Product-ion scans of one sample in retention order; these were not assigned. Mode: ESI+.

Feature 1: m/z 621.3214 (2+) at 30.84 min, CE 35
300.0618 5
428.2175 7
471.4027 3
519.2953 7
528.3914 42
602.4077 6
603.3652 7
604.2137 4
611.7491 7
612.5412 3
796.4070 4
797.4059 4
814.4515 100
815.5159 6
942.4781 31
967.6140 10
1055.6055 14
1095.5969 15

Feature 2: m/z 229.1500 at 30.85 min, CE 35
69.9296 5
85.9695 3
115.9384 100
183.1507 3
211.0333 3

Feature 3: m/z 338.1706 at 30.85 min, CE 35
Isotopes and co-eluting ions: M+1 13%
129.1472 1
136.0426 3
157.0429 11
164.9883 11
182.0539 100
185.0804 2
212.8985 1
239.1213 17
242.8549 1
249.0351 1
275.1498 3
278.2159 1
293.1556 23
303.3104 1
316.3358 1
320.2220 14
321.0856 3
330.8201 3

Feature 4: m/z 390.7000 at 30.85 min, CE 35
131.9519 4
199.1287 2
227.1279 5
233.1826 1
241.0425 3
243.1073 2
259.0988 6
261.1226 2
271.1422 1
277.7932 2
354.1264 4
355.1578 2
372.1800 100
373.1216 28
374.1046 1
384.2226 1

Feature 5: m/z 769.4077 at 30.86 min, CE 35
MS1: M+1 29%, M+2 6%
557.3605 100
664.4721 2

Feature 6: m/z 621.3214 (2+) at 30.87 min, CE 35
255.0225 4
300.1703 4
428.1844 5
519.2673 6
528.3770 48
602.3085 6
603.2839 7
604.0825 4
612.5583 4
723.4308 5
796.4537 4
814.4086 100
815.4709 12
942.5099 37
943.5771 6
967.5831 10
1055.5958 12
1095.6206 19

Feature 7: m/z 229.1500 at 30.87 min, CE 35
69.9520 6
86.0474 4
115.9879 100
183.1259 4
211.1221 3

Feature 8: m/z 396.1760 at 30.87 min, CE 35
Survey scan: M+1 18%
249.1967 9
263.0682 2
273.2265 2
274.7071 1
277.1373 88
344.7493 4
353.0483 2
360.1734 4
368.3027 1
372.3334 1
378.1707 100
383.9604 3
386.6957 5
387.7179 3

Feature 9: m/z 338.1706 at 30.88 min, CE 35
136.0423 2
157.0366 12
164.9636 14
181.9618 100
199.0813 2
213.0684 2
239.0993 16
245.2917 2
249.7459 2
256.8232 1
275.1898 3
279.1495 2
280.0046 2
291.9871 2
293.1338 20
315.2190 2
320.2265 14
329.0781 8

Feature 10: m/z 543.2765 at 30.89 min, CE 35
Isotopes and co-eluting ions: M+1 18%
245.1137 100
281.0979 1
282.1032 1
299.1800 19
331.1016 1
358.3523 4
396.1796 2
428.1418 1
442.2808 1
450.4199 1
476.5535 1
507.3567 2
508.3012 1
524.3196 2
525.3292 6
526.2713 3
533.6374 3
534.4175 2

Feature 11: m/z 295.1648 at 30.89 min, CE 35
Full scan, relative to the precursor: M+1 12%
86.0060 12
165.0478 4
181.9996 100
204.9379 2
205.9602 1
218.9814 4
219.9455 3
249.1575 14
271.8788 1
275.9929 2
277.0940 17
278.0173 2
285.8226 4
288.2667 1

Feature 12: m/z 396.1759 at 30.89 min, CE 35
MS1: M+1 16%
235.2214 2
249.0244 5
273.0543 4
277.0800 92
306.0045 1
308.7770 1
331.2349 1
336.1202 1
344.7865 4
360.2503 2
378.1830 100
379.2318 1
386.8880 8

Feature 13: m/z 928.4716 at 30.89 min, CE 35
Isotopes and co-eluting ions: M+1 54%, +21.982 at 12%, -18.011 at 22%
313.2556 3
412.2578 6
536.9589 3
540.2987 11
554.4261 2
590.9319 2
608.3255 3
636.2976 27
653.4637 11
669.4288 4
670.4504 3
687.3754 100
763.6248 2
764.3682 6
781.5413 8
893.5176 4
910.5270 49
911.4671 6

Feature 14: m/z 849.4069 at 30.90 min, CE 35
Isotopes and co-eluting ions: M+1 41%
297.1128 4
354.2374 4
441.3094 9
459.2686 75
555.3770 4
573.3207 40
599.3416 6
616.2988 15
670.3222 42
682.4316 3
687.3656 100
718.4258 4
727.3747 25
744.3793 42
813.3906 5
814.5285 8
831.2962 71
832.4230 16

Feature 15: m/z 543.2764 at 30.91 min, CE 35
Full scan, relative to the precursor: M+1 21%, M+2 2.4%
245.1348 100
281.2457 2
282.0531 1
299.2333 18
317.2257 2
341.2710 2
358.2584 5
396.3765 1
507.4188 2
512.6865 1
524.3631 2
525.3894 7
526.2468 3
527.0729 2
531.5035 2
533.7999 3
534.8521 3

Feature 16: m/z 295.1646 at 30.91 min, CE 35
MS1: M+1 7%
85.9863 20
136.1164 1
165.0004 3
181.9779 100
201.2367 1
205.2263 2
218.9354 3
219.9838 6
249.1660 16
266.8008 1
273.0193 1
277.1700 16
278.2793 1
289.6810 1

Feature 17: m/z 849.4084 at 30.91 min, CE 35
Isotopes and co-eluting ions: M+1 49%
411.3154 5
441.2537 10
442.2753 3
459.2515 78
555.2716 4
573.3779 43
599.4438 8
616.3622 14
642.2568 4
653.3408 4
670.4487 46
687.4596 100
727.3925 29
744.3684 51
813.3658 4
814.4971 11
831.3332 81
832.3924 20

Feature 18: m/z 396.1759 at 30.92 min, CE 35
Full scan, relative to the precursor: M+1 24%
249.1368 4
273.1429 2
277.1338 79
306.0059 1
344.9369 2
360.2873 1
378.1884 100
387.3606 2

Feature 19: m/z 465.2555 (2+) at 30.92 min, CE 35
204.9987 13
213.0784 9
315.3006 8
333.1290 15
363.2368 6
369.3111 8
391.6106 9
447.3289 8
456.2154 37
456.9391 33
561.3807 9
597.4863 35
653.1938 7
717.4315 66
718.4974 6
725.5056 100
781.4581 10
782.4955 16

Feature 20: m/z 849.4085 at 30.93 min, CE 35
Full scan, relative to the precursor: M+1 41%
297.2822 4
411.3024 5
441.3520 8
459.3533 89
555.3190 7
573.3320 42
599.4405 8
616.3157 18
670.3494 57
687.3926 100
700.3026 5
726.7342 4
727.3944 29
744.5023 52
813.4849 5
814.4326 6
831.3876 86
832.4196 17

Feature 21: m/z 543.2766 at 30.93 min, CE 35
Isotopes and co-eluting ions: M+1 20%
227.0113 1
245.1846 100
282.2226 1
299.1342 19
317.2907 2
341.2626 2
358.3137 3
396.2106 1
430.3685 1
507.2421 1
508.2631 1
514.4782 1
517.7239 1
524.6254 4
525.4653 6
526.4736 2
534.1627 4
535.0714 2

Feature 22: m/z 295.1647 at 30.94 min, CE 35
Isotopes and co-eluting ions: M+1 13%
85.9392 13
165.0555 2
182.0112 100
201.0637 1
205.0382 1
218.9839 2
219.9869 4
249.1550 11
266.9863 2
272.1546 3
277.2014 12
278.1365 2
279.7034 3
286.7172 1

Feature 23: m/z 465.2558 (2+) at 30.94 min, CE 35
204.9499 16
213.1199 8
315.1841 7
316.1439 7
333.2056 11
369.2774 15
447.5599 13
456.5181 71
484.5483 8
561.3671 8
597.4528 37
653.5761 6
717.4748 75
718.5281 11
725.4898 100
726.4527 18
781.5396 11
782.6108 25

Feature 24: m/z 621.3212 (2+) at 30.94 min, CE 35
255.0200 4
300.1334 9
428.1936 10
519.2079 4
528.4749 47
603.3738 6
612.3251 8
797.4149 4
814.4648 100
815.4427 28
942.5078 31
943.5654 12
967.5716 9
968.6263 4
1055.6066 10
1056.6216 6
1095.6510 16
1096.5454 7

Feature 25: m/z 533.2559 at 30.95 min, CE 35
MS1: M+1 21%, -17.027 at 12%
298.1766 3
315.2045 10
316.1670 14
334.2300 14
356.1705 4
367.1445 5
374.2857 3
383.3304 3
384.1460 25
387.3471 4
402.2529 50
405.2717 13
469.4122 2
479.2941 8
497.2755 15
515.3193 100
523.7673 5
524.5829 3

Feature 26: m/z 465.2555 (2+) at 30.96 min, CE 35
205.1094 15
213.1000 11
315.2884 10
333.2641 13
369.3654 13
446.3433 9
447.2503 13
456.1933 31
456.9315 36
561.2593 11
597.4303 34
653.2800 8
717.4658 81
718.5739 10
725.4986 100
726.5778 11
781.5246 13
782.6343 20

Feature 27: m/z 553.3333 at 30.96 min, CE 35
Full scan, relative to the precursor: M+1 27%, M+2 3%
341.2333 100
437.2689 2
440.1137 1
443.9997 3
534.4940 2
535.3609 2
536.3716 1
543.6721 3
544.5668 2

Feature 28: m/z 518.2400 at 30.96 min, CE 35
213.0814 5
344.2045 100
369.1317 2
370.4542 1
371.3075 2
387.2451 3
401.2155 1
404.2084 1
464.3608 2
474.2468 2
482.1891 6
499.3359 6
500.3052 38
507.3742 1
508.5432 3
509.4832 2

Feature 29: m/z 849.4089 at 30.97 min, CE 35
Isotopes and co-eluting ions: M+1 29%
441.3234 11
459.2986 88
460.3131 22
573.3071 43
574.4079 12
616.2518 16
670.3541 45
671.4638 22
687.4146 100
688.4616 36
727.3574 31
728.3911 9
744.4319 49
745.5077 18
814.4426 9
831.4012 65
832.3830 50
833.4086 9

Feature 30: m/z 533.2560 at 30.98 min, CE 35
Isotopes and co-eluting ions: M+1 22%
315.1122 12
316.1707 12
334.2108 15
356.1633 3
366.4150 3
367.2081 6
374.1181 2
383.3496 3
384.1866 29
387.3317 4
402.1481 52
405.2646 12
469.0568 3
479.1904 7
497.1755 15
514.5328 10
515.3359 100
524.1058 7

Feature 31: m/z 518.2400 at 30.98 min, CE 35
213.0102 5
326.1143 1
344.1876 100
369.3250 2
370.3314 2
371.1996 1
387.1478 5
401.2891 2
456.5589 2
464.2189 2
472.3244 1
482.2863 5
499.2673 3
500.2758 38
501.2941 1
505.9410 2
508.7941 4
509.7208 1

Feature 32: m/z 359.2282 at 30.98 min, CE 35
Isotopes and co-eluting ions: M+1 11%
132.9209 10
199.1729 17
201.0259 3
213.0848 3
227.0655 100
244.3054 3
263.3184 3
297.2264 3
302.1518 7
304.0140 3
326.3825 3
335.8322 4
341.2890 9
342.2637 3
346.2541 3
349.7278 10
350.3463 13
353.0373 7

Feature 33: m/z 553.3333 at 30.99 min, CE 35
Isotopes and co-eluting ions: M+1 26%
244.1433 2
341.2158 100
372.2330 1
437.1863 2
438.4009 1
443.9210 3
535.2840 2
536.2569 2
543.9225 4

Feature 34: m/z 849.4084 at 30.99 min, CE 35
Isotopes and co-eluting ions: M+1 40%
441.2723 10
459.2563 95
460.3102 18
555.4304 7
573.3372 47
574.3232 10
599.2908 7
616.3082 15
617.3328 7
670.3670 44
671.4964 16
687.3620 100
688.3810 28
727.3438 26
744.4424 50
745.4695 16
831.4224 67
832.3837 51

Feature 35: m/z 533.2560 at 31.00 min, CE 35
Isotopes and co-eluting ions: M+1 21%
203.0375 3
243.0827 3
315.1531 13
316.2545 12
334.2574 15
356.0853 4
367.0989 7
374.2388 4
384.0623 38
387.2335 5
402.1866 66
405.2282 13
426.0652 2
479.1837 8
497.3036 15
514.6763 13
515.2863 100
524.1508 4

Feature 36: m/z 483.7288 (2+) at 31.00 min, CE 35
199.0595 7
227.0944 13
270.1960 5
271.1606 5
285.2324 2
361.6606 2
370.6992 29
371.3326 4
417.2136 1
448.2621 2
465.2950 3
466.3006 3
474.2248 4
474.8408 2
740.4031 100
741.4601 5
762.4897 2
833.4726 2

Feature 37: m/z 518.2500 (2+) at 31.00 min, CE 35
212.9989 5
326.2424 1
344.2888 100
369.1541 1
371.3278 3
385.3086 1
386.4684 2
387.2960 3
452.4066 1
464.2357 1
472.2561 1
482.2078 6
499.3220 7
500.2889 34
501.3584 1
508.5863 5
509.4466 2

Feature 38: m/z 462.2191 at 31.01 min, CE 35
159.0168 36
186.9890 16
227.0959 8
235.0910 6
246.0873 5
303.0342 5
313.1305 13
318.2002 5
331.1217 100
342.0914 11
408.1340 4
416.2397 6
426.3294 17
443.4068 51
444.2555 68
445.1241 6
452.2758 6
453.4196 10

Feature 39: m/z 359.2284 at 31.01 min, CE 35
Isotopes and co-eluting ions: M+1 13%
133.0200 15
157.1392 4
199.1429 10
211.0055 5
213.1855 3
227.0994 100
228.9983 3
246.1923 5
285.7185 6
299.1887 2
302.2234 3
314.1721 3
338.9761 3
342.2058 7
347.2218 4
348.0634 9
350.0275 24
353.1018 6

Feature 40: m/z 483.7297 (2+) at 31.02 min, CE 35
199.0487 6
227.0479 14
270.1749 4
271.2347 6
318.0423 2
370.7506 34
371.3648 2
417.2997 2
448.1363 3
465.3921 4
466.2628 2
474.0121 6
475.0696 3
611.7046 2
722.3655 2
740.4076 100
741.3517 6
762.4106 2

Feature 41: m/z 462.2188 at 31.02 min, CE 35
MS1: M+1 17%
159.0281 33
186.8406 14
227.1340 11
235.0614 8
246.2238 6
296.2375 5
303.2774 5
313.1385 13
318.1442 12
331.1483 100
342.2061 12
343.2971 5
416.3243 6
426.2853 26
443.1875 54
444.3290 84
445.2857 7
452.8639 7

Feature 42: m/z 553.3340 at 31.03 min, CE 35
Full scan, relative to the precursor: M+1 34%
244.1509 1
341.2010 100
372.2410 2
409.3159 1
437.2203 7
438.2436 2
443.8035 4
444.4969 2
534.2187 1
535.4063 4
536.3965 2
540.7120 2
543.5654 3
544.4056 2

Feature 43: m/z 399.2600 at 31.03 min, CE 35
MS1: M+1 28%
129.1234 10
157.9433 22
187.1461 19
225.0906 8
266.8458 12
269.2011 22
298.0843 8
305.7314 10
311.6740 12
314.8415 17
321.1969 8
333.4010 17
335.1552 10
339.3835 35
355.6862 9
381.2199 13
390.1918 100
390.8982 37

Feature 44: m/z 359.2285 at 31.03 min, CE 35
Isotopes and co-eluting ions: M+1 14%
132.9467 12
171.1494 3
199.0689 17
213.0396 4
227.1389 100
272.0124 6
292.9728 5
300.0967 6
304.2571 7
313.9550 7
335.7332 3
338.4108 3
341.2870 12
343.3806 4
349.7471 22
350.6850 27
352.3185 6
352.9830 5

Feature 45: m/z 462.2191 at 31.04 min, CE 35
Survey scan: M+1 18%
159.0226 33
187.0219 13
199.1199 6
217.0477 5
227.1625 13
235.1253 10
245.9497 3
296.2604 4
313.1998 12
318.2212 8
325.1960 3
331.1224 100
342.1827 17
416.2074 4
426.1906 24
443.2733 65
444.2612 80
453.4264 5

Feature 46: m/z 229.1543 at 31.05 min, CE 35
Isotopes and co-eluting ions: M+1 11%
71.9805 36
86.0002 59
117.1190 2
118.0516 7
131.9566 40
166.1731 1
185.0269 100
186.2283 1
202.7798 8
208.1332 4
213.0249 87
222.1547 3

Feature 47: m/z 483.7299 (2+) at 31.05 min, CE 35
199.0770 5
227.0933 14
270.1895 3
271.1579 5
285.2202 2
370.6779 39
371.3339 3
417.2616 1
447.9675 3
465.2414 3
466.2481 2
471.6546 1
474.5069 6
475.3954 1
611.5806 2
722.3703 1
740.3593 100
741.3492 5

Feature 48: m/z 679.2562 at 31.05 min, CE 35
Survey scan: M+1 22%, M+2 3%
247.0330 20
314.1760 8
332.1823 8
348.1978 13
397.2054 10
415.1267 59
432.4098 21
433.2064 82
460.2889 6
463.2391 11
512.2180 15
530.2970 19
548.2445 20
617.9343 7
635.1768 9
643.4359 18
660.6646 23
661.3618 100

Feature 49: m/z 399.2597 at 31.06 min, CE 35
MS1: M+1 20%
197.0882 3
278.0773 3
286.2241 2
308.1447 2
311.3223 3
316.7770 7
326.6519 3
334.8739 2
353.1500 4
355.3492 3
366.2224 2
366.9262 9
382.3482 8
384.0634 3
387.4081 13
390.2235 100
390.9565 4
392.6545 3

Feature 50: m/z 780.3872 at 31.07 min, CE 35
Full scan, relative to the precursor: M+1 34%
225.1534 3
243.1659 4
325.9631 1
332.3278 3
344.1085 1
419.2236 5
437.2579 100
441.2441 1
536.4073 3
547.3659 3
554.3971 3
637.4172 2
657.3145 2
671.3645 1
675.4144 7
720.9069 2
744.3602 9
762.3862 34

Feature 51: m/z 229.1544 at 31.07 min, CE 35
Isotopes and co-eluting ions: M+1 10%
71.9107 43
85.9343 37
116.0163 2
116.9507 1
117.9693 6
132.0358 40
185.0257 100
203.1696 3
207.8558 3
212.9877 71
222.1881 4

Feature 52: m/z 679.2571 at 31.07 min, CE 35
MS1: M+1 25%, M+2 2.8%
247.0307 19
314.0969 7
332.0845 10
348.2466 17
371.2333 5
389.2690 7
397.1790 14
415.2659 51
433.0292 93
463.2742 10
512.2145 16
529.7114 7
530.3811 15
548.0945 17
635.2726 6
643.3195 23
660.6508 18
661.4324 100

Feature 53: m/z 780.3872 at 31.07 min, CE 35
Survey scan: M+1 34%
225.1505 2
243.1481 4
332.3078 3
419.3479 6
437.2834 100
438.2967 29
536.3322 2
547.3858 2
554.3448 3
637.1992 2
657.4600 2
675.3384 7
676.4062 3
721.4042 4
744.3385 8
745.5021 5
762.3793 28
763.4415 20

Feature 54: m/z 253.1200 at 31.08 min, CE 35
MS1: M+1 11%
166.0113 100
207.0251 54
235.0493 92

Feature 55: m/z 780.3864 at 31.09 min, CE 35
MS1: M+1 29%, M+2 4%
225.0785 3
243.0763 4
322.1967 1
332.2668 2
340.1999 2
344.0391 1
350.2334 2
419.2911 8
437.2565 100
536.3062 5
547.3777 3
554.3658 3
637.4128 2
675.3859 9
720.9102 1
736.3406 2
744.4099 11
762.3777 37

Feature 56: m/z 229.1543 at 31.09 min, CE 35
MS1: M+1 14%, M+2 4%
70.0509 2
72.0038 44
85.9060 43
118.0688 4
131.9958 50
165.9403 2
185.0365 98
186.9837 1
202.9679 4
207.9573 4
213.0430 100

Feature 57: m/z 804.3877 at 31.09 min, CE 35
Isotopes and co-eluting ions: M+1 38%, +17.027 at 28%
244.2227 8
315.1969 8
372.2891 4
427.1663 3
462.2734 12
515.2958 5
516.3099 9
526.1038 5
533.2968 11
543.3123 16
544.3016 12
558.3765 29
561.2979 100
633.3813 5
658.4648 5
785.4019 6
786.3520 14
787.4152 8

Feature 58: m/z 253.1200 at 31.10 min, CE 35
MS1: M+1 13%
120.0415 1
166.0164 100
207.0548 57
235.0731 88

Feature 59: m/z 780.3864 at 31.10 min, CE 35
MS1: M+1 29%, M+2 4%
224.9997 3
243.1439 6
332.1895 4
419.3836 8
420.4035 3
437.2866 100
438.2698 38
537.3116 2
554.2782 2
637.3751 3
675.3353 7
676.4489 6
721.4663 4
726.9969 3
744.4291 7
745.4635 6
762.3857 25
763.4987 30

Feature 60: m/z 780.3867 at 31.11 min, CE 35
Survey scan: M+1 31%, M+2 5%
225.0882 3
243.1902 5
322.2604 1
332.3047 3
340.3007 1
344.1744 1
419.3993 6
437.3004 100
536.2902 3
547.3869 2
554.4193 2
637.3671 1
657.4955 1
675.4683 7
718.3812 2
720.9651 2
744.5295 8
762.4782 33

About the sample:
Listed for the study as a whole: food metagenome, blank sample
Acquired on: LTQ-FT (Thermo Fisher Scientific)
Sample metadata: food: Natto; organism: food metagenome
Data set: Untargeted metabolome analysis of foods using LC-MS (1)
